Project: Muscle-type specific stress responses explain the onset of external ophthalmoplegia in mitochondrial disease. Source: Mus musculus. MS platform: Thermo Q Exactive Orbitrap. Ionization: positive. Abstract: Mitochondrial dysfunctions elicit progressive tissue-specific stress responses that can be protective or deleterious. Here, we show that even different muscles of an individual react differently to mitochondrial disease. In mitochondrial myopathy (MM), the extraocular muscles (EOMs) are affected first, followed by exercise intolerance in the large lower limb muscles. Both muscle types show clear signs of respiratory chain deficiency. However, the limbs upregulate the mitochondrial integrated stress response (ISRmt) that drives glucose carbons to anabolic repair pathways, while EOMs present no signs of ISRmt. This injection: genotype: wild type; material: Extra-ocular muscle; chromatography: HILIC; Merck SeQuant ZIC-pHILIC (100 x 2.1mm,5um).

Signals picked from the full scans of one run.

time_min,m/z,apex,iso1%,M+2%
4.34,337.149,1.4e6,16,-
4.34,377.141,7.7e5,20,-
4.34,106.086,7.6e5,-,-
4.34,458.223,3.7e5,26,-
4.34,714.468,3.4e5,54,-
4.34,228.196,3.4e5,-,-
4.34,219.086,3.2e5,-,-
4.34,203.139,2.7e5,-,-
4.34,179.092,2.4e5,-,-
4.34,208.133,1.8e5,-,-
4.34,280.154,1.5e5,-,-
4.34,252.109,1.3e5,-,-
4.34,149.081,1.3e5,-,-
4.34,154.050,1.1e5,-,-
4.34,197.153,1.0e5,-,-
4.34,326.378,9.7e4,-,-
4.36,190.107,1.5e6,-,-
4.36,116.071,9.7e5,-,-
4.36,372.186,7.0e5,-,-
4.36,210.135,4.8e5,-,-
4.36,160.097,4.8e5,-,-
4.36,139.072,4.4e5,-,-
4.36,274.274,3.6e5,-,-
4.36,183.102,3.3e5,-,-
4.36,196.118,3.1e5,-,-
4.36,156.138,2.8e5,-,-
4.36,128.071,2.6e5,-,-
4.36,141.004,2.6e5,-,-
4.36,217.107,2.4e5,-,-
4.36,169.086,1.9e5,-,-
4.36,202.259,1.8e5,-,-
4.36,151.061,1.8e5,-,-
4.36,186.222,1.6e5,-,-
4.36,403.236,1.4e5,-,-
4.36,136.039,1.3e5,-,-
4.36,223.133,1.2e5,-,-
4.36,244.190,1.2e5,-,-
4.36,262.145,1.2e5,-,-
4.36,244.038,1.1e5,-,-
4.36,186.185,1.1e5,-,-
4.38,59.061,1.6e6,-,-
4.38,332.331,1.5e6,24,-
4.38,130.159,1.4e6,-,-
4.38,222.087,1.2e6,21,-
4.38,121.051,1.2e6,-,-
4.38,163.133,5.2e5,-,-
4.38,270.315,4.8e5,23,-
4.38,217.118,4.4e5,-,-
4.38,246.243,3.5e5,-,-
4.38,246.145,3.2e5,-,-
4.38,117.066,2.8e5,-,-
4.38,245.149,2.4e5,-,-
4.38,170.117,2.3e5,-,-
4.38,111.055,2.2e5,-,-
4.38,105.074,1.9e5,-,-
4.38,109.032,1.6e5,-,-
4.38,89.071,1.4e5,-,-
4.38,266.113,1.4e5,-,-
4.38,86.068,1.4e5,-,-
4.38,400.217,1.1e5,-,-
4.40,144.982,1.6e6,7,-
4.40,195.123,8.0e5,-,-
4.40,147.076,7.9e5,-,-
4.40,203.178,3.1e5,-,-
4.40,238.082,2.4e5,-,-
4.40,178.107,2.2e5,-,-
4.40,371.315,1.8e5,-,-
4.40,327.122,1.6e5,-,-
4.40,188.092,1.5e5,-,-
4.40,150.091,1.4e5,-,-
4.40,113.107,1.3e5,-,-
4.40,212.149,1.1e5,-,-
4.42,134.060,2.1e6,10,-
4.42,74.060,7.6e5,-,-
4.42,142.086,6.4e5,-,-
4.42,202.122,2.3e5,-,-
4.42,73.065,2.1e5,-,-
4.42,222.170,1.5e5,-,-
4.42,304.175,1.3e5,-,-
4.42,171.099,1.3e5,-,-
4.42,187.054,1.1e5,-,-
4.44,244.154,1.6e6,12,-
4.44,225.131,2.5e5,-,-
4.44,283.140,1.7e5,-,-
4.44,254.102,1.6e5,-,-
4.44,151.087,1.1e5,-,-
4.44,221.153,1.1e5,-,-
4.44,216.088,9.5e4,-,-
4.45,171.149,6.6e5,-,-
4.45,214.155,5.8e5,-,-
4.45,172.097,3.1e5,-,-
4.45,136.076,1.5e5,-,-
4.45,155.107,1.3e5,-,-
4.45,249.144,1.1e5,-,-
4.45,172.169,1.1e5,-,-
4.47,181.053,3.3e5,-,-
4.47,274.187,2.8e5,-,-
4.47,201.112,1.4e5,-,-
4.47,123.040,1.3e5,-,-
4.49,144.982,1.6e6,-,-
4.49,266.139,4.5e5,-,-
4.49,186.076,1.7e5,-,-
4.49,211.119,9.4e4,-,-
4.51,92.016,2.7e5,-,-
4.51,132.077,1.6e5,-,-
4.51,117.055,1.4e5,-,-
4.51,248.113,1.2e5,-,-
4.51,306.264,1.2e5,-,-
4.51,154.086,1.1e5,-,-
4.51,199.169,9.5e4,-,-
4.53,200.164,5.1e5,-,-
4.53,338.341,4.8e5,-,-
4.53,158.081,2.9e5,-,-
4.53,98.023,1.7e5,-,-
4.53,214.180,1.5e5,-,-
4.53,157.097,1.5e5,-,-
4.53,296.169,1.3e5,-,-
4.53,163.075,1.1e5,-,-
4.55,224.128,1.6e6,-,-
4.55,217.107,3.3e5,-,-
4.55,284.331,3.1e5,-,-
4.55,240.142,2.8e5,-,-
4.55,220.103,1.7e5,-,-
4.55,220.204,1.1e5,-,-
4.55,219.174,9.9e4,-,-
4.57,327.008,5.0e5,-,-
4.57,401.114,4.4e5,18,-
4.57,243.103,3.3e5,-,-
4.57,311.127,2.3e5,-,-
4.57,204.087,2.3e5,-,-
4.57,137.046,2.1e5,-,-
4.57,416.212,2.0e5,-,-
4.57,162.112,1.7e5,-,-
4.57,353.352,1.7e5,-,-
4.57,191.048,1.5e5,-,-
4.57,284.162,1.4e5,-,-
4.57,253.118,1.3e5,-,-
4.57,91.054,1.2e5,-,-
4.57,430.388,1.2e5,-,-
4.57,239.164,1.1e5,-,-
4.59,210.087,2.2e6,10,-
4.59,59.061,1.8e6,-,-
4.59,82.053,1.3e6,-,-
4.59,88.076,1.2e6,-,-
4.59,146.980,7.4e5,-,-
4.59,75.055,3.5e5,-,-
4.59,88.022,2.6e5,-,-
4.59,185.100,2.3e5,-,-
4.59,113.071,2.0e5,-,-
4.59,137.081,1.9e5,-,-
4.59,102.055,1.8e5,-,-
4.59,204.123,1.7e5,-,-
4.59,118.082,1.5e5,-,-
4.59,127.087,1.4e5,-,-
4.59,85.028,1.1e5,-,-
4.61,258.074,1.4e6,10,9
4.61,90.055,8.1e5,-,-
4.61,130.123,4.5e5,-,-
4.61,152.071,1.8e5,-,-
4.61,241.203,9.5e4,-,-
4.63,320.243,5.6e5,20,-
4.63,329.005,5.0e5,-,-
4.63,461.210,4.3e5,21,-
4.63,419.315,2.1e5,-,-
4.63,286.103,1.2e5,-,-
4.63,55.029,9.7e4,-,-
4.65,323.181,5.2e5,-,-
4.65,221.116,2.9e5,-,-
4.65,198.185,2.8e5,-,-
4.65,331.002,1.9e5,-,-
4.65,171.138,1.4e5,-,-
4.65,339.345,1.4e5,-,-
4.65,143.107,1.3e5,-,-
4.65,204.069,1.2e5,-,-
4.65,173.128,1.1e5,-,-
4.65,57.070,9.7e4,-,-
4.67,91.054,1.9e5,-,-
4.67,181.064,1.2e5,-,-
4.67,390.223,1.1e5,-,-
4.67,288.180,1.0e5,-,-
4.69,259.282,2.1e5,-,-
4.69,85.028,1.3e5,-,-
4.69,155.081,1.1e5,-,-
4.71,236.113,2.9e5,-,-
4.71,86.096,2.2e5,-,-
4.71,195.077,2.1e5,-,-
4.73,144.138,1.5e6,-,-
4.73,254.113,8.2e5,14,-
4.73,126.077,2.1e5,-,-
4.73,240.102,1.8e5,-,-
4.73,246.114,1.5e5,-,-
4.73,334.186,1.1e5,-,-
4.75,232.166,3.4e5,-,-
4.75,220.104,2.1e5,-,-
4.75,233.151,1.6e5,-,-
4.75,312.130,1.3e5,-,-
4.75,232.139,1.2e5,-,-
4.75,129.055,1.2e5,-,-
4.75,141.091,1.1e5,-,-
4.77,98.060,2.9e5,-,-
4.77,206.093,2.0e5,-,-
4.77,158.092,1.5e5,-,-
4.77,260.095,1.1e5,-,-
4.77,100.112,9.8e4,-,-
4.77,244.227,9.7e4,-,-
4.77,376.101,9.4e4,-,-
4.79,258.279,9.0e5,-,-
4.79,110.060,3.8e5,-,-
4.79,175.108,2.8e5,-,-
4.79,173.081,2.8e5,-,-
4.79,167.107,2.2e5,-,-
4.79,256.165,2.0e5,-,-
4.79,85.028,1.9e5,-,-
4.79,151.061,1.2e5,-,-
4.79,121.101,1.1e5,-,-
4.79,203.103,9.3e4,-,-
4.81,193.133,2.5e5,-,-
4.81,377.236,1.7e5,-,-
4.81,230.175,1.6e5,-,-
4.81,195.088,1.3e5,-,-
4.81,402.357,1.2e5,-,-
4.81,299.258,1.0e5,-,-
4.81,118.090,9.7e4,-,-
4.82,232.164,2.7e5,-,-
4.82,120.065,1.7e5,-,-
4.82,239.148,1.6e5,-,-
4.82,206.102,1.1e5,-,-
4.84,82.053,1.1e6,-,-
4.84,276.126,3.6e5,-,-
4.84,419.131,3.6e5,-,-
4.84,107.070,1.3e5,-,-
4.84,504.175,1.1e5,-,-
4.84,261.169,1.0e5,-,-
4.86,132.066,6.7e5,-,-
4.86,250.051,4.3e5,-,-
4.86,177.087,2.3e5,-,-
4.86,315.158,1.4e5,-,-
4.86,230.084,1.3e5,-,-
4.86,287.110,1.2e5,-,-
4.86,217.144,9.8e4,-,-
4.88,194.084,1.7e6,-,-
4.88,113.034,5.9e5,-,-
4.88,234.077,4.9e5,-,-
4.88,91.054,2.5e5,-,-
4.88,189.087,2.0e5,-,-
4.88,313.175,1.4e5,-,-
4.88,259.154,9.6e4,-,-
4.90,182.048,6.5e5,-,-
4.90,306.306,6.4e5,-,-
4.90,143.070,2.9e5,-,-
4.90,304.315,1.9e5,-,-
4.90,304.281,1.8e5,-,-
4.90,290.134,1.1e5,-,-
4.90,243.159,1.1e5,-,-
4.92,253.128,4.5e5,17,-
4.92,137.046,2.0e5,-,-
4.92,342.202,1.1e5,-,-
4.92,303.084,1.0e5,-,-
4.94,162.076,5.6e5,-,-
4.94,205.118,3.4e5,-,-
4.94,247.117,2.5e5,-,-
4.94,245.124,1.2e5,-,-
4.94,153.091,1.1e5,-,-
4.94,190.119,1.0e5,-,-
4.96,282.154,3.0e5,-,-
4.96,103.050,2.7e5,-,-
4.96,304.285,1.2e5,-,-
4.98,239.139,1.8e6,-,-
4.98,376.233,8.5e5,-,-
4.98,185.092,1.9e5,-,-
4.98,209.154,1.9e5,-,-
4.98,253.093,1.4e5,-,-
4.98,184.108,1.3e5,-,-
4.98,332.185,1.1e5,-,-
5.00,160.133,1.6e6,8,-
5.00,265.128,4.3e5,-,-
5.00,229.107,3.7e5,-,-
5.00,252.108,1.8e5,-,-
5.00,191.103,1.2e5,-,-
5.00,225.148,9.7e4,-,-
5.02,144.982,1.4e6,-,-
5.02,178.053,8.9e5,-,-
5.02,60.045,7.5e5,-,-
5.04,59.061,1.9e6,-,-
5.04,171.042,1.5e5,-,-
5.04,154.086,1.1e5,-,-
5.04,213.094,9.4e4,-,-
5.06,179.118,4.6e5,15,-
5.06,277.184,2.1e5,-,-
5.06,318.279,1.3e5,-,-
5.06,210.170,1.1e5,-,-
5.06,269.121,1.0e5,-,-
5.06,400.244,9.3e4,-,-
5.08,87.044,3.2e5,-,-
5.08,141.113,2.5e5,-,-
5.10,171.076,1.8e6,9,-
5.10,167.091,2.5e5,-,-
5.10,168.032,1.9e5,-,-
5.10,112.039,1.7e5,-,-
5.12,268.092,1.4e6,-,-
5.12,147.065,8.0e5,-,-
5.12,267.639,1.6e5,-,-
5.12,180.102,1.2e5,-,-
5.12,97.991,1.1e5,-,-
5.12,194.056,1.1e5,-,-
5.12,57.033,1.1e5,-,-
5.12,209.095,1.1e5,-,-
5.14,268.089,2.1e6,-,-
5.14,59.061,1.9e6,-,-
5.14,276.180,1.3e6,-,-
5.14,268.127,5.0e5,-,-
5.14,268.076,4.6e5,-,-
5.14,103.039,3.0e5,-,-
5.14,136.056,2.5e5,-,-
5.14,234.133,2.2e5,-,-
5.14,200.128,9.5e4,-,-
5.16,257.113,2.4e5,-,-
5.16,99.055,2.4e5,-,-
5.16,173.092,1.7e5,-,-
5.16,73.028,1.7e5,-,-
5.16,294.100,1.6e5,-,-
5.16,89.060,1.3e5,-,-
5.16,309.130,1.3e5,-,-
5.16,268.571,1.2e5,-,-
5.16,139.075,1.0e5,-,-
5.17,144.982,1.5e6,-,-
5.17,215.139,6.0e5,-,-
5.17,86.096,5.8e5,-,-
5.17,67.025,3.8e5,-,-
5.17,166.079,2.3e5,-,-
5.17,85.040,1.8e5,-,-
5.17,235.154,1.4e5,-,-
5.17,506.235,1.3e5,-,-
5.17,61.028,1.0e5,-,-
5.19,119.070,4.0e5,-,-
5.19,372.186,1.6e5,-,-
5.19,164.082,1.3e5,-,-
5.19,140.047,1.2e5,-,-
5.21,268.119,1.9e6,-,-
5.21,461.181,4.3e5,-,-
5.23,268.218,3.2e5,-,-
5.23,301.139,2.8e5,-,-
5.23,71.013,1.5e5,-,-
5.23,61.029,1.5e5,-,-
5.23,225.148,1.2e5,-,-
5.23,472.174,1.1e5,-,-
5.23,209.069,9.5e4,-,-
5.25,139.050,1.4e6,-,-
5.25,268.084,8.5e5,10,-
5.25,139.073,6.3e5,-,-
5.25,119.035,3.5e5,-,-
5.25,268.136,2.6e5,-,-
5.25,160.062,2.5e5,-,-
5.25,178.072,1.5e5,-,-
5.25,200.139,1.2e5,-,-
5.25,73.028,9.7e4,-,-
5.27,144.065,6.3e5,-,-
5.27,584.196,5.3e5,28,-
5.27,127.050,2.6e5,-,-
5.27,164.092,2.1e5,-,-
5.27,112.050,1.2e5,-,-
5.27,279.159,1.2e5,-,-
5.29,149.092,6.2e5,-,-
5.29,136.021,4.1e5,-,-
5.29,128.107,3.8e5,-,-
5.29,268.132,2.4e5,-,-
5.29,355.055,1.6e5,-,-
5.29,166.107,1.2e5,-,-
5.29,284.331,1.0e5,-,-
5.31,69.045,1.6e6,-,-
5.31,82.053,1.6e6,-,-
5.31,123.117,6.4e5,-,-
5.31,140.053,2.0e5,-,-
5.31,268.149,1.5e5,-,-
5.31,70.065,1.3e5,-,-
5.31,118.091,1.3e5,-,-
5.31,210.170,1.2e5,-,-
5.31,290.135,1.2e5,-,-
5.33,184.170,1.3e6,14,-
5.33,274.165,1.5e5,-,-
5.35,504.175,1.5e5,-,-
5.35,339.081,1.5e5,-,-
5.37,241.058,2.8e5,-,-
5.37,132.077,2.1e5,-,-
5.37,242.284,1.9e5,-,-
5.37,122.035,1.1e5,-,-
5.39,124.112,1.2e6,13,-
5.39,72.081,3.4e5,-,-
5.39,104.107,3.3e5,-,-
5.39,199.037,1.8e5,-,-
5.39,162.066,1.7e5,-,-
5.39,420.162,1.4e5,-,-
5.39,223.048,1.3e5,-,-
5.39,59.073,1.3e5,-,-
5.39,111.055,1.0e5,-,-
5.41,141.066,1.4e6,-,-
5.41,276.268,9.9e5,-,-
5.41,173.128,1.6e5,-,-
5.43,232.080,1.8e5,-,-
5.45,210.098,1.4e6,8,-
